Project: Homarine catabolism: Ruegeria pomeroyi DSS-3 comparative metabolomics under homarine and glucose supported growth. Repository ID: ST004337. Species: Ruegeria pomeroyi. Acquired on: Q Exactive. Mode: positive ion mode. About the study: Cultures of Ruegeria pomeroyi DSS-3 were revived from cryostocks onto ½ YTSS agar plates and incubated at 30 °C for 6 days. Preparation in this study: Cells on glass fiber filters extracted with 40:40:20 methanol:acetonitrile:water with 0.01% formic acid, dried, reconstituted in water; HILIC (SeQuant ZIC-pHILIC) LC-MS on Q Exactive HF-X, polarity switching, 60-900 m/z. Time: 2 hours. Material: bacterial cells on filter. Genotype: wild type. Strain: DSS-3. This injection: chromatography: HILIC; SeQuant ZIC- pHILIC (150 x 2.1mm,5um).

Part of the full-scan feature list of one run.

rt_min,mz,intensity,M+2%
1.34,602.301,1.2e5,-
1.34,381.267,9.1e4,-
1.34,226.878,8.3e4,-
1.37,456.317,1.7e5,-
1.37,454.301,1.3e5,-
1.37,614.301,1.3e5,-
1.37,415.211,1.3e5,-
1.37,473.265,1.1e5,-
1.37,397.147,1.1e5,-
1.37,352.212,8.9e4,-
1.37,318.206,8.3e4,-
1.38,410.166,1.6e5,-
1.38,421.226,1.1e5,-
1.38,380.243,8.9e4,-
1.38,334.201,8.8e4,-
1.38,366.228,8.0e4,-
1.38,346.239,7.5e4,-
1.38,426.342,7.5e4,-
1.38,440.286,7.2e4,-
1.38,212.143,6.6e4,-
1.40,425.310,1.2e5,-
1.40,542.318,9.8e4,-
1.40,516.374,7.9e4,-
1.40,331.190,7.8e4,-
1.40,91.055,7.8e4,-
1.40,414.306,7.7e4,-
1.40,322.237,7.0e4,-
1.40,89.035,5.0e4,-
1.41,432.238,1.8e5,-
1.41,448.308,1.5e5,-
1.41,426.197,1.4e5,-
1.41,629.284,1.0e5,-
1.41,390.265,1.0e5,-
1.41,291.195,1.0e5,-
1.41,336.217,9.3e4,-
1.41,305.211,8.5e4,-
1.41,376.248,7.4e4,-
1.41,366.262,6.6e4,-
1.41,257.153,6.1e4,-
1.41,404.206,6.0e4,-
1.43,325.126,1.9e5,-
1.43,512.270,1.6e5,-
1.43,301.180,1.2e5,-
1.43,600.285,1.1e5,-
1.43,249.185,8.2e4,-
1.43,329.174,7.0e4,-
1.43,333.206,6.7e4,-
1.43,289.180,6.6e4,-
1.43,255.195,5.6e4,-
1.44,366.285,1.8e5,-
1.44,444.344,1.3e5,-
1.44,350.232,1.0e5,-
1.44,287.164,9.4e4,-
1.44,375.165,9.2e4,-
1.44,287.200,9.0e4,-
1.44,428.286,8.8e4,-
1.44,269.154,7.5e4,-
1.44,62.982,6.7e4,-
1.44,354.228,6.5e4,-
1.44,240.142,6.1e4,-
1.44,424.306,5.4e4,-
1.44,351.238,5.3e4,-
1.46,343.100,1.7e5,-
1.46,589.289,1.5e5,-
1.46,396.259,1.4e5,-
1.46,426.233,1.1e5,-
1.46,442.301,1.1e5,-
1.46,408.188,9.9e4,-
1.46,386.301,9.0e4,-
1.46,141.001,8.0e4,-
1.46,241.180,7.9e4,-
1.46,452.212,7.3e4,-
1.46,313.179,6.8e4,-
1.46,518.353,6.1e4,-
1.46,486.253,5.3e4,-
1.46,126.066,5.2e4,-
1.47,366.176,1.8e5,-
1.47,458.333,1.6e5,-
1.47,404.282,8.8e4,-
1.47,275.164,8.4e4,-
1.47,323.226,7.5e4,-
1.47,360.254,7.0e4,-
1.47,531.284,5.9e4,-
1.49,303.195,1.4e5,-
1.49,315.196,1.2e5,-
1.49,332.186,1.0e5,-
1.49,105.045,9.9e4,-
1.49,294.206,9.1e4,-
1.49,285.148,8.5e4,-
1.49,582.276,8.3e4,-
1.49,308.134,7.5e4,-
1.49,300.217,7.5e4,-
1.49,255.159,6.9e4,-
1.49,376.233,6.9e4,-
1.49,291.144,6.9e4,-
1.49,334.186,6.7e4,-
1.49,374.233,6.3e4,-
1.49,398.300,5.4e4,-
1.49,277.180,5.2e4,-
1.50,223.096,1.7e5,-
